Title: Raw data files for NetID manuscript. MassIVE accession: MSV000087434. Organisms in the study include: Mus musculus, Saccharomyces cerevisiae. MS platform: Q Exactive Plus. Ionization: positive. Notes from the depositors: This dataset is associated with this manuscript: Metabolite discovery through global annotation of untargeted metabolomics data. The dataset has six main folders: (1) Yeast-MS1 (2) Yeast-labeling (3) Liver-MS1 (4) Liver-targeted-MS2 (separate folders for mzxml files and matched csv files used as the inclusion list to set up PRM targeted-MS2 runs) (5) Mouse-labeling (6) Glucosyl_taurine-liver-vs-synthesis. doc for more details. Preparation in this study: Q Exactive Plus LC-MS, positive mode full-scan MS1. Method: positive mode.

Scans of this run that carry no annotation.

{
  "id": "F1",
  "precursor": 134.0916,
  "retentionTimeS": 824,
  "ms2": {"134.091": 3, "107.060": 2, "89.042": 2, "88.058": 32, "88.038": 7, "87.082": 6, "87.074": 30, "87.054": 100, "86.096": 24, "81.070": 3, "59.060": 5, "58.056": 4}
}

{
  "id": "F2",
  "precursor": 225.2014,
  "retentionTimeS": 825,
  "ms2": {"181.139": 14, "165.105": 50, "164.121": 8, "164.112": 19, "135.114": 10, "121.087": 62, "120.111": 10, "120.103": 30, "119.119": 5, "118.096": 21, "118.088": 4, "117.104": 15, "102.093": 4, "100.077": 5, "92.089": 7, "84.081": 6, "76.094": 14, "76.030": 10, "75.063": 16, "74.079": 100, "62.051": 9, "61.059": 19}
}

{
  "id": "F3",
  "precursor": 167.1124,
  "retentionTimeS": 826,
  "ms2": {"150.055": 4, "149.071": 6, "144.032": 4, "139.098": 5, "139.027": 4, "122.071": 7, "121.101": 3, "121.076": 11, "121.016": 8, "120.092": 8, "120.030": 5, "119.090": 6, "118.088": 17, "109.065": 3, "107.086": 4, "103.077": 4, "93.070": 4, "90.000": 5, "81.045": 11, "79.054": 3, "74.079": 100, "61.002": 13}
}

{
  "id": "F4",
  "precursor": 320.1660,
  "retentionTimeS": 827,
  "ms2": {"169.034": 9, "154.086": 5, "151.024": 8, "150.048": 14, "148.052": 4, "135.067": 29, "132.075": 9, "122.026": 27, "120.030": 8, "106.068": 4, "103.077": 4, "102.045": 8, "91.996": 5, "91.032": 4, "89.042": 6, "88.058": 75, "80.024": 100, "78.046": 4, "78.028": 27, "62.998": 15, "61.002": 4, "59.060": 4}
}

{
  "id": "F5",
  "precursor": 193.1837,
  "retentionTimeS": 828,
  "ms2": {"157.098": 6, "150.086": 11, "149.082": 35, "145.078": 15, "144.075": 100, "132.075": 11, "131.072": 29, "128.099": 8, "114.045": 11, "113.080": 5, "103.077": 10, "102.073": 17, "102.045": 5, "101.061": 15, "101.042": 9, "100.058": 24, "98.984": 6, "88.058": 19, "87.054": 8, "86.050": 5, "85.047": 6, "74.079": 7}
}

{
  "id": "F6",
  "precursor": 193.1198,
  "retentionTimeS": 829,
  "ms2": {"157.098": 7, "150.086": 12, "149.082": 34, "145.078": 13, "144.075": 100, "134.081": 6, "132.075": 10, "131.072": 27, "128.099": 10, "114.045": 10, "113.080": 7, "103.077": 10, "102.073": 18, "102.045": 6, "101.061": 15, "101.042": 8, "100.058": 24, "98.984": 8, "88.058": 24, "87.054": 8, "85.047": 6, "74.079": 9}
}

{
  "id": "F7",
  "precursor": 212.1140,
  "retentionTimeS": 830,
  "ms2": {"154.086": 3, "150.086": 31, "148.070": 5, "145.078": 100, "135.067": 3, "133.059": 4, "132.075": 38, "119.072": 5, "115.049": 10, "108.081": 5, "104.061": 4, "103.077": 20, "102.045": 12, "101.061": 39, "88.058": 85, "86.050": 8, "85.066": 4, "74.079": 4, "73.047": 6, "63.035": 6, "62.051": 4, "59.060": 5}
}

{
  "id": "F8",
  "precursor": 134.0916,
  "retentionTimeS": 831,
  "ms2": {"134.091": 3, "89.042": 3, "88.058": 34, "88.038": 7, "87.082": 5, "87.074": 35, "87.054": 100, "86.096": 16, "81.070": 3, "59.060": 5, "58.056": 4}
}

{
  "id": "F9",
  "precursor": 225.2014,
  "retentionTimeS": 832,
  "ms2": {"181.139": 13, "165.105": 44, "164.120": 7, "164.112": 14, "135.114": 10, "135.080": 7, "121.087": 55, "120.111": 8, "120.103": 29, "118.096": 18, "118.088": 5, "117.104": 13, "100.077": 6, "92.089": 7, "88.058": 14, "84.081": 12, "76.094": 17, "76.030": 7, "75.063": 16, "74.079": 100, "62.051": 12, "61.059": 15}
}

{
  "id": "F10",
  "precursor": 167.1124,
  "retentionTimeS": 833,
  "ms2": {"150.055": 6, "149.071": 8, "149.026": 5, "139.098": 7, "139.027": 7, "122.071": 11, "121.076": 9, "121.016": 10, "120.092": 9, "120.030": 9, "119.090": 7, "118.088": 18, "109.065": 6, "107.085": 9, "103.077": 5, "93.070": 5, "90.000": 9, "81.070": 4, "81.045": 15, "79.054": 5, "74.079": 100, "61.002": 21}
}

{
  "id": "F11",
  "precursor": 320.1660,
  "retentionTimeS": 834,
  "ms2": {"169.034": 7, "154.086": 17, "151.024": 9, "150.048": 14, "138.040": 9, "135.067": 30, "132.075": 8, "122.026": 29, "120.030": 6, "109.065": 6, "103.077": 5, "102.045": 7, "91.996": 5, "91.032": 17, "89.042": 6, "88.058": 81, "81.070": 5, "80.024": 100, "78.046": 4, "78.028": 25, "74.079": 4, "62.998": 14}
}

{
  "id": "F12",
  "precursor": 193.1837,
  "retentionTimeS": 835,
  "ms2": {"175.108": 19, "161.097": 17, "157.098": 59, "149.093": 23, "144.094": 25, "144.075": 23, "134.081": 53, "132.067": 13, "129.075": 13, "128.099": 59, "126.084": 17, "115.054": 14, "113.080": 47, "107.086": 14, "102.085": 16, "102.073": 13, "100.077": 37, "95.085": 12, "88.058": 100, "83.060": 27, "74.079": 84, "69.070": 13}
}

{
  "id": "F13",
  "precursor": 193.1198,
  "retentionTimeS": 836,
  "ms2": {"175.108": 29, "161.097": 20, "157.098": 54, "149.094": 28, "144.094": 30, "144.075": 14, "139.087": 15, "134.081": 50, "132.067": 16, "128.099": 66, "126.084": 17, "119.086": 14, "115.054": 14, "113.080": 50, "107.086": 14, "102.085": 29, "100.077": 42, "91.054": 15, "88.058": 95, "83.060": 25, "74.079": 100, "69.070": 16}
}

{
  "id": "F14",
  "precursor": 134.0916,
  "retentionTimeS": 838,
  "ms2": {"134.091": 3, "107.060": 3, "89.042": 3, "88.058": 33, "88.038": 8, "87.082": 6, "87.074": 42, "87.054": 100, "86.096": 24, "81.070": 4, "59.060": 5, "58.056": 5}
}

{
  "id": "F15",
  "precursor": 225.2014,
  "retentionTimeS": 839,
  "ms2": {"181.139": 13, "165.105": 45, "164.121": 7, "164.113": 16, "135.114": 9, "122.081": 6, "121.087": 54, "120.111": 9, "120.103": 36, "118.096": 22, "117.104": 14, "104.071": 13, "92.089": 8, "88.058": 27, "84.081": 25, "76.094": 19, "76.030": 8, "75.063": 14, "74.079": 100, "62.051": 10, "61.059": 19, "56.050": 8}
}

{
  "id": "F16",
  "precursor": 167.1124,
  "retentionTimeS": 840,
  "ms2": {"150.055": 37, "149.071": 39, "144.032": 25, "139.098": 41, "139.027": 33, "124.087": 16, "122.071": 46, "121.101": 16, "121.076": 43, "121.065": 16, "121.016": 66, "119.090": 42, "118.088": 19, "109.065": 20, "107.086": 37, "103.077": 26, "93.070": 22, "88.058": 18, "81.045": 91, "79.054": 16, "74.079": 100, "61.002": 24}
}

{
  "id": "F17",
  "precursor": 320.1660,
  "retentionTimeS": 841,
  "ms2": {"169.034": 10, "154.086": 25, "151.024": 8, "150.048": 9, "141.078": 5, "135.067": 14, "126.091": 5, "122.026": 29, "120.030": 9, "115.088": 11, "109.065": 8, "91.996": 4, "91.032": 7, "88.058": 76, "81.070": 7, "80.024": 100, "78.046": 5, "78.028": 29, "74.079": 22, "70.065": 4, "62.998": 14, "61.002": 4}
}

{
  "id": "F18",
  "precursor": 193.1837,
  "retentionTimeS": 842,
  "ms2": {"175.108": 26, "157.098": 65, "149.094": 65, "144.094": 31, "135.067": 19, "134.081": 70, "133.975": 23, "132.067": 23, "129.075": 24, "128.099": 100, "126.084": 29, "115.964": 19, "115.054": 22, "113.080": 44, "105.070": 20, "102.085": 57, "102.073": 21, "100.077": 21, "91.054": 23, "88.058": 87, "83.060": 48, "74.079": 97}
}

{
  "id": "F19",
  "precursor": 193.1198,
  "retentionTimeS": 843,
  "ms2": {"175.108": 27, "157.098": 74, "149.093": 64, "144.094": 33, "135.067": 25, "134.081": 81, "133.975": 20, "132.067": 27, "129.075": 20, "128.099": 98, "126.084": 28, "115.964": 26, "115.054": 25, "113.080": 67, "102.085": 63, "102.073": 20, "100.077": 24, "95.060": 25, "94.930": 29, "88.058": 100, "83.060": 53, "74.079": 74}
}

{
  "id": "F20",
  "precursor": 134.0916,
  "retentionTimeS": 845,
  "ms2": {"116.107": 5, "116.080": 3, "107.060": 9, "106.065": 2, "105.092": 2, "93.045": 4, "88.058": 17, "88.038": 2, "87.082": 24, "87.074": 29, "87.054": 44, "86.096": 100, "85.066": 3, "81.070": 11, "80.049": 5, "72.081": 2, "59.068": 3, "59.060": 4}
}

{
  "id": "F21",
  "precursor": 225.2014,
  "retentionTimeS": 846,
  "ms2": {"208.174": 7, "181.139": 9, "165.105": 23, "164.112": 10, "138.066": 9, "127.048": 13, "121.087": 31, "120.111": 56, "120.103": 16, "118.096": 11, "105.092": 42, "104.071": 11, "89.097": 8, "89.070": 100, "88.058": 8, "84.081": 58, "76.094": 34, "75.063": 9, "75.054": 12, "74.079": 57, "69.052": 9, "61.059": 10}
}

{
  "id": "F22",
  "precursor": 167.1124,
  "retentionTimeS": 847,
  "ms2": {"150.055": 31, "149.081": 24, "149.071": 36, "144.032": 21, "139.123": 23, "139.098": 57, "139.086": 19, "139.027": 30, "122.071": 52, "121.101": 21, "121.076": 33, "121.016": 55, "119.090": 40, "109.076": 17, "109.065": 23, "107.086": 42, "103.077": 34, "101.042": 17, "93.070": 25, "81.070": 19, "81.045": 100, "74.079": 32}
}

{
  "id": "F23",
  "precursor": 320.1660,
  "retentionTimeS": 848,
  "ms2": {"180.871": 13, "179.877": 3, "178.873": 4, "169.034": 5, "154.086": 20, "151.024": 5, "150.048": 10, "141.079": 5, "135.067": 12, "122.026": 30, "120.030": 5, "109.065": 5, "96.995": 4, "94.930": 4, "91.996": 4, "88.076": 11, "88.058": 69, "80.024": 100, "78.028": 32, "74.079": 18, "70.962": 5, "62.998": 19}
}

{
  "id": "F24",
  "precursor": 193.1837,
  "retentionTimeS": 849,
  "ms2": {"175.108": 3, "157.098": 11, "148.087": 3, "148.050": 2, "144.094": 4, "139.087": 5, "129.075": 3, "128.099": 17, "126.084": 3, "122.071": 3, "113.080": 8, "105.070": 2, "102.073": 7, "100.077": 3, "95.060": 4, "94.930": 100, "89.097": 3, "88.058": 4, "83.060": 8, "81.070": 2, "75.091": 3, "74.079": 8}
}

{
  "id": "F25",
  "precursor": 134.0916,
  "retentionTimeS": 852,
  "ms2": {"134.091": 15, "116.107": 5, "116.080": 7, "107.060": 12, "105.092": 3, "93.045": 5, "88.058": 11, "87.082": 26, "87.074": 14, "87.054": 25, "86.096": 100, "85.066": 4, "81.070": 14, "80.049": 4, "72.081": 3, "71.055": 2, "59.068": 3, "59.060": 3, "58.065": 3}
}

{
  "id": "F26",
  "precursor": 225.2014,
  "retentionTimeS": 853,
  "ms2": {"225.201": 2, "208.174": 4, "197.206": 2, "180.179": 6, "137.138": 3, "120.111": 48, "119.136": 4, "105.092": 26, "89.097": 2, "89.070": 100, "88.086": 2, "84.081": 5, "76.094": 17, "75.054": 9, "74.078": 2, "62.051": 2, "61.075": 6, "59.032": 4}
}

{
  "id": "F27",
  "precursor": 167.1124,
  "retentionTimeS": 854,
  "ms2": {"149.082": 25, "149.071": 36, "149.023": 29, "144.032": 28, "139.123": 49, "139.097": 46, "139.027": 45, "125.071": 26, "122.071": 64, "121.101": 30, "121.076": 31, "121.016": 55, "109.065": 29, "107.085": 60, "103.077": 34, "102.073": 27, "101.042": 43, "93.070": 32, "81.070": 35, "81.045": 100, "79.054": 31, "74.079": 38}
}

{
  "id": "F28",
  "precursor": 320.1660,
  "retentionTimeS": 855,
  "ms2": {"180.872": 53, "179.877": 12, "178.873": 69, "154.086": 30, "151.024": 10, "141.079": 29, "135.067": 7, "134.102": 6, "122.026": 37, "120.926": 6, "115.006": 6, "113.938": 6, "109.065": 6, "94.929": 7, "91.109": 7, "88.058": 81, "80.024": 100, "78.028": 45, "74.079": 9, "71.085": 6, "70.962": 13, "62.998": 10}
}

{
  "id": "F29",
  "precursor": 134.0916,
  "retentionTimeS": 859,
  "ms2": {"134.091": 23, "116.107": 4, "116.080": 12, "107.060": 18, "106.065": 3, "105.092": 5, "93.045": 7, "88.066": 3, "88.058": 18, "87.082": 50, "87.074": 21, "87.054": 30, "86.096": 100, "85.066": 8, "81.070": 18, "80.049": 9, "75.054": 3, "72.081": 4, "71.055": 4, "70.055": 3, "59.068": 6, "59.060": 4}
}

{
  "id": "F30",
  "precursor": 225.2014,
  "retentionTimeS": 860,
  "ms2": {"225.201": 2, "208.174": 4, "197.206": 3, "180.179": 5, "137.138": 3, "120.111": 47, "119.136": 4, "105.092": 22, "89.098": 4, "89.070": 100, "84.081": 3, "76.094": 18, "75.054": 8, "62.051": 2, "61.075": 5, "59.032": 4}
}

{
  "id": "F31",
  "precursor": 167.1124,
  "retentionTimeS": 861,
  "ms2": {"150.055": 28, "149.082": 31, "149.071": 42, "149.023": 27, "139.123": 39, "139.097": 51, "139.087": 27, "139.027": 33, "122.071": 80, "121.101": 34, "121.076": 40, "121.016": 50, "109.065": 41, "107.086": 90, "103.077": 43, "102.073": 35, "101.042": 41, "93.070": 42, "81.070": 42, "81.045": 100, "74.079": 37, "72.044": 43}
}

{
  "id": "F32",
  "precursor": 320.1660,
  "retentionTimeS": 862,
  "ms2": {"287.892": 6, "181.875": 8, "180.872": 29, "179.877": 14, "178.873": 48, "169.034": 8, "154.086": 23, "141.078": 24, "135.066": 6, "126.091": 8, "122.026": 34, "112.945": 6, "109.065": 10, "93.070": 8, "88.058": 51, "83.086": 8, "81.070": 7, "80.024": 100, "78.028": 29, "74.079": 33, "70.962": 9, "70.065": 13}
}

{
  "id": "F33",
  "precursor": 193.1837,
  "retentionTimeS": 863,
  "ms2": {"157.098": 6, "148.135": 2, "134.119": 4, "128.099": 7, "113.080": 5, "104.117": 3, "104.089": 11, "102.073": 38, "95.060": 2, "94.930": 100, "92.117": 5, "89.098": 14, "83.060": 5, "76.094": 3, "75.091": 10, "74.079": 30, "61.075": 3}
}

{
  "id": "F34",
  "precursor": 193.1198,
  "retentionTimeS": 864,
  "ms2": {"157.098": 7, "148.135": 5, "148.087": 3, "144.094": 3, "139.087": 3, "134.119": 5, "128.099": 9, "126.084": 3, "113.080": 7, "104.117": 5, "104.089": 16, "102.073": 62, "100.077": 3, "95.060": 3, "94.930": 100, "92.117": 8, "89.098": 22, "83.060": 8, "76.094": 4, "75.091": 17, "74.079": 54, "61.075": 5}
}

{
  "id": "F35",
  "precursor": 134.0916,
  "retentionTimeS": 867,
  "ms2": {"134.091": 15, "116.107": 5, "116.080": 6, "107.060": 11, "105.092": 4, "93.045": 5, "89.098": 3, "88.066": 2, "88.058": 11, "87.082": 31, "87.074": 17, "87.054": 20, "86.096": 100, "85.066": 4, "81.070": 12, "80.049": 6, "72.081": 4, "71.055": 3, "59.068": 4, "59.060": 3}
}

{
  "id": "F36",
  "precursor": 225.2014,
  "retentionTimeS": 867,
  "ms2": {"225.201": 2, "208.174": 4, "197.206": 2, "180.179": 5, "137.138": 4, "134.100": 2, "120.111": 49, "119.136": 3, "105.092": 27, "89.097": 3, "89.070": 100, "88.094": 7, "88.086": 2, "87.091": 6, "84.081": 5, "76.094": 18, "75.054": 9, "74.079": 4, "62.051": 2, "61.075": 5, "59.032": 4}
}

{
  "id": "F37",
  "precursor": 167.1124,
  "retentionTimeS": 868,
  "ms2": {"150.055": 39, "149.082": 25, "149.071": 30, "149.023": 28, "144.032": 23, "139.098": 41, "139.027": 24, "122.071": 60, "121.101": 26, "121.076": 33, "121.016": 37, "119.090": 42, "109.065": 28, "107.085": 49, "103.077": 23, "101.042": 32, "93.070": 30, "81.070": 27, "81.045": 100, "79.054": 23, "74.079": 20, "69.045": 22}
}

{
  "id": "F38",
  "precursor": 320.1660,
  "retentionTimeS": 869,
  "ms2": {"212.852": 6, "169.034": 8, "154.086": 33, "150.048": 8, "141.078": 24, "135.067": 9, "122.026": 18, "115.006": 5, "109.065": 20, "96.995": 10, "91.054": 9, "89.097": 5, "88.076": 22, "88.058": 79, "83.085": 7, "81.070": 19, "80.024": 100, "78.028": 39, "74.078": 24, "72.072": 6, "70.065": 6, "62.998": 19}
}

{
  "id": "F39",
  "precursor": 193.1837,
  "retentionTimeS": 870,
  "ms2": {"157.098": 11, "149.138": 5, "148.135": 6, "134.119": 8, "134.081": 5, "128.099": 14, "126.084": 4, "113.080": 10, "104.117": 10, "104.089": 29, "102.073": 100, "95.060": 4, "94.930": 6, "92.117": 14, "89.098": 35, "88.076": 5, "88.058": 5, "83.060": 10, "76.094": 10, "75.091": 30, "74.079": 92, "61.075": 6}
}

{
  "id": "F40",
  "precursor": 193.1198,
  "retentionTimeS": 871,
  "ms2": {"157.098": 9, "148.135": 7, "144.094": 5, "134.119": 10, "134.081": 7, "133.975": 4, "128.099": 14, "126.084": 6, "115.964": 5, "113.080": 9, "104.117": 5, "104.089": 27, "102.073": 100, "94.930": 5, "92.117": 15, "89.097": 34, "88.076": 6, "83.060": 9, "76.094": 7, "75.091": 27, "74.079": 86, "61.075": 7}
}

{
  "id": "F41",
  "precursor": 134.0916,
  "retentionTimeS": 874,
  "ms2": {"134.091": 15, "116.107": 6, "116.080": 7, "107.060": 12, "106.065": 3, "105.092": 4, "93.045": 5, "88.058": 13, "87.082": 28, "87.074": 23, "87.054": 31, "86.096": 100, "85.066": 5, "81.070": 15, "80.049": 5, "79.054": 2, "72.081": 5, "71.055": 3, "59.068": 3, "59.060": 4}
}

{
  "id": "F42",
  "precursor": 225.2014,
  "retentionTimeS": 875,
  "ms2": {"208.174": 4, "180.179": 6, "165.105": 7, "138.066": 6, "137.138": 4, "122.081": 4, "121.087": 8, "120.111": 53, "119.136": 5, "105.092": 39, "104.071": 7, "89.097": 6, "89.070": 100, "87.091": 3, "84.081": 20, "76.094": 20, "75.054": 9, "74.079": 17, "62.051": 4, "61.075": 7, "59.032": 4, "56.050": 4}
}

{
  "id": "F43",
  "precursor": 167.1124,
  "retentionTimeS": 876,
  "ms2": {"150.055": 32, "149.082": 27, "149.071": 46, "149.023": 22, "139.123": 20, "139.098": 43, "139.027": 22, "122.071": 66, "121.101": 25, "121.076": 37, "121.016": 57, "119.090": 39, "109.065": 22, "107.085": 44, "103.077": 22, "101.042": 21, "93.070": 25, "88.058": 19, "81.070": 26, "81.045": 100, "79.054": 21, "67.054": 20}
}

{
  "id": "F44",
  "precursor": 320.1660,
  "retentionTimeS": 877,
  "ms2": {"154.086": 55, "151.024": 6, "150.048": 15, "141.078": 21, "137.060": 15, "135.067": 13, "122.026": 30, "115.088": 14, "109.065": 19, "96.995": 7, "95.085": 7, "93.070": 7, "88.076": 15, "88.058": 88, "84.081": 8, "83.085": 8, "81.070": 18, "80.024": 100, "78.028": 26, "74.079": 33, "70.962": 7, "62.998": 19}
}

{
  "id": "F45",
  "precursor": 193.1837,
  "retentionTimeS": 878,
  "ms2": {"157.098": 13, "148.135": 8, "144.094": 7, "134.119": 10, "134.081": 15, "128.099": 22, "115.964": 10, "115.054": 7, "113.080": 12, "104.116": 10, "104.089": 30, "102.073": 100, "92.117": 14, "89.097": 36, "88.076": 10, "88.058": 10, "83.060": 14, "76.094": 9, "75.091": 27, "74.079": 93, "72.081": 10, "61.075": 7}
}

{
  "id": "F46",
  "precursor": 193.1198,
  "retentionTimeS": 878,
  "ms2": {"157.098": 17, "134.119": 10, "134.081": 16, "133.975": 10, "128.099": 23, "126.084": 8, "115.964": 10, "115.054": 8, "113.080": 13, "104.117": 9, "104.089": 26, "102.073": 100, "95.060": 8, "92.117": 15, "89.097": 41, "88.076": 13, "88.058": 11, "83.060": 16, "76.094": 8, "75.091": 27, "74.079": 91, "72.081": 9}
}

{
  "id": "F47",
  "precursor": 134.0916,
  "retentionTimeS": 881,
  "ms2": {"134.091": 15, "116.107": 7, "116.080": 6, "107.060": 12, "106.065": 4, "105.092": 3, "93.045": 5, "88.058": 14, "87.082": 30, "87.074": 19, "87.054": 31, "86.096": 100, "85.066": 4, "81.070": 14, "80.049": 6, "79.054": 3, "75.054": 2, "72.081": 4, "71.055": 2, "59.068": 3, "59.060": 3, "58.065": 2}
}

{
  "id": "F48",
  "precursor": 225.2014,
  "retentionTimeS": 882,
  "ms2": {"165.105": 11, "138.066": 10, "122.984": 10, "122.081": 8, "121.087": 13, "120.111": 82, "119.119": 9, "118.096": 12, "109.101": 7, "105.092": 30, "104.071": 23, "89.098": 21, "89.070": 100, "86.060": 8, "84.081": 46, "83.085": 7, "76.094": 30, "75.054": 11, "74.079": 42, "61.075": 7, "61.059": 10, "56.050": 14}
}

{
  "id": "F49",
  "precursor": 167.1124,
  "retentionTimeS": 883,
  "ms2": {"150.055": 29, "149.082": 19, "149.071": 42, "149.023": 20, "139.098": 39, "139.027": 34, "125.071": 19, "124.087": 23, "122.071": 66, "121.101": 27, "121.076": 38, "121.016": 46, "119.090": 40, "109.065": 28, "107.085": 34, "101.042": 18, "93.070": 27, "81.070": 23, "81.045": 100, "79.054": 25, "74.079": 22, "69.045": 17}
}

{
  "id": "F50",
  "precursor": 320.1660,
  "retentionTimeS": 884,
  "ms2": {"154.086": 70, "150.048": 5, "141.078": 19, "135.067": 6, "126.091": 5, "122.026": 20, "109.065": 14, "96.995": 16, "93.070": 6, "91.996": 5, "91.113": 7, "89.097": 6, "88.076": 11, "88.058": 54, "84.081": 7, "81.070": 7, "80.024": 100, "78.028": 31, "74.079": 24, "69.070": 5, "62.998": 7, "61.059": 6}
}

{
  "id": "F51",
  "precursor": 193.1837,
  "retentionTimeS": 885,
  "ms2": {"157.098": 20, "148.087": 10, "144.094": 11, "134.119": 16, "134.081": 35, "133.975": 11, "128.099": 36, "126.084": 10, "115.964": 14, "115.054": 13, "113.080": 21, "104.089": 26, "102.073": 100, "95.060": 10, "92.117": 20, "89.097": 41, "88.076": 17, "88.058": 14, "83.060": 30, "75.091": 30, "74.079": 96, "72.081": 19}
}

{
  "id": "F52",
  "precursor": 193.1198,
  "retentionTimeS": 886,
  "ms2": {"157.098": 20, "148.087": 10, "134.119": 19, "134.081": 33, "133.975": 10, "128.099": 37, "119.086": 12, "115.964": 14, "115.054": 17, "113.080": 22, "107.086": 10, "104.089": 27, "102.073": 98, "95.060": 11, "89.098": 36, "88.094": 10, "88.076": 16, "88.058": 14, "83.060": 29, "75.091": 28, "74.079": 100, "72.081": 16}
}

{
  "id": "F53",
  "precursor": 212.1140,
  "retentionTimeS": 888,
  "ms2": {"153.133": 4, "136.106": 26, "135.122": 19, "89.097": 100}
}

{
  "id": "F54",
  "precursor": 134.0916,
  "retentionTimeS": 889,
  "ms2": {"134.091": 15, "116.107": 7, "116.080": 7, "107.060": 12, "106.065": 3, "105.092": 4, "93.045": 4, "88.066": 2, "88.058": 14, "87.082": 28, "87.074": 20, "87.054": 29, "86.096": 100, "85.066": 4, "81.070": 16, "80.049": 6, "79.054": 3, "72.081": 4, "71.055": 3, "70.055": 2, "59.068": 3, "59.060": 2}
}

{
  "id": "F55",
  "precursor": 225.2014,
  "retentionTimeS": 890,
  "ms2": {"165.105": 17, "138.066": 26, "135.080": 14, "122.984": 18, "122.081": 23, "121.087": 20, "120.111": 73, "105.092": 30, "104.071": 58, "96.995": 17, "95.085": 14, "91.054": 13, "89.098": 16, "89.070": 100, "86.060": 19, "85.076": 14, "84.081": 100, "83.086": 19, "83.060": 14, "76.094": 37, "74.079": 66, "56.050": 24}
}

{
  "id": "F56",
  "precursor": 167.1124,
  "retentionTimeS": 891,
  "ms2": {"150.055": 41, "149.081": 25, "149.071": 54, "149.023": 31, "139.123": 21, "139.098": 54, "139.086": 21, "139.027": 34, "124.087": 25, "122.071": 79, "121.101": 23, "121.076": 41, "121.016": 53, "119.090": 42, "109.076": 20, "109.065": 34, "107.085": 57, "101.042": 20, "93.070": 30, "81.070": 31, "81.045": 100, "79.054": 26}
}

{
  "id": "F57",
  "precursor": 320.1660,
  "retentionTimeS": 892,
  "ms2": {"272.285": 9, "154.086": 71, "150.048": 6, "141.078": 9, "137.060": 9, "135.066": 15, "128.953": 34, "126.091": 7, "122.026": 23, "109.065": 30, "108.081": 7, "96.995": 7, "93.070": 6, "88.076": 19, "88.058": 66, "84.081": 16, "83.085": 9, "81.070": 17, "80.024": 100, "78.028": 19, "74.078": 8, "70.962": 8}
}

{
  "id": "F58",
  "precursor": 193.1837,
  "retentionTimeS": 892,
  "ms2": {"175.108": 18, "157.098": 43, "134.119": 16, "134.081": 58, "133.975": 22, "128.099": 60, "126.084": 18, "115.964": 24, "115.054": 22, "113.080": 27, "107.086": 17, "104.089": 31, "102.073": 100, "95.060": 17, "89.098": 40, "88.076": 27, "88.058": 19, "86.060": 16, "83.060": 50, "75.091": 34, "74.079": 100, "72.081": 22}
}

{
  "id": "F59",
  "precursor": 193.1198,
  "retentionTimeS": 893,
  "ms2": {"157.098": 34, "148.087": 14, "144.094": 15, "134.081": 53, "133.975": 17, "128.099": 46, "126.084": 15, "119.086": 16, "115.964": 26, "115.054": 21, "113.080": 38, "104.089": 28, "102.073": 100, "95.060": 17, "92.117": 15, "91.054": 14, "89.098": 37, "88.076": 32, "83.060": 44, "75.091": 26, "74.079": 78, "72.081": 24}
}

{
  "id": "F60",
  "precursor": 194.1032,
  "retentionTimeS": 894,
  "ms2": {"176.107": 4, "176.071": 5, "148.112": 6, "145.078": 3, "135.122": 4, "135.044": 100, "107.049": 13, "89.098": 5, "58.065": 24}
}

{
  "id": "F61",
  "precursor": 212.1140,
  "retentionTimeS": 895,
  "ms2": {"154.086": 2, "153.133": 3, "136.106": 25, "135.122": 17, "108.081": 3, "89.098": 100}
}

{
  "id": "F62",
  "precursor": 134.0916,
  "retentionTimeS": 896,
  "ms2": {"134.091": 16, "116.107": 6, "116.080": 7, "107.060": 12, "106.065": 3, "105.092": 4, "93.045": 5, "88.066": 2, "88.058": 14, "87.082": 29, "87.074": 18, "87.054": 24, "86.096": 100, "85.066": 4, "81.070": 18, "80.049": 6, "79.054": 3, "72.081": 4, "71.055": 3, "59.068": 4, "59.060": 3, "58.065": 3}
}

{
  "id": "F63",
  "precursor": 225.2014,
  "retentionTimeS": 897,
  "ms2": {"165.105": 27, "138.066": 26, "122.984": 22, "122.081": 27, "121.087": 24, "120.112": 59, "109.101": 15, "105.092": 24, "105.034": 15, "104.071": 58, "95.085": 27, "93.070": 26, "91.054": 15, "89.070": 84, "86.060": 21, "84.081": 100, "83.085": 19, "81.070": 24, "76.094": 26, "74.079": 60, "57.070": 17, "56.050": 34}
}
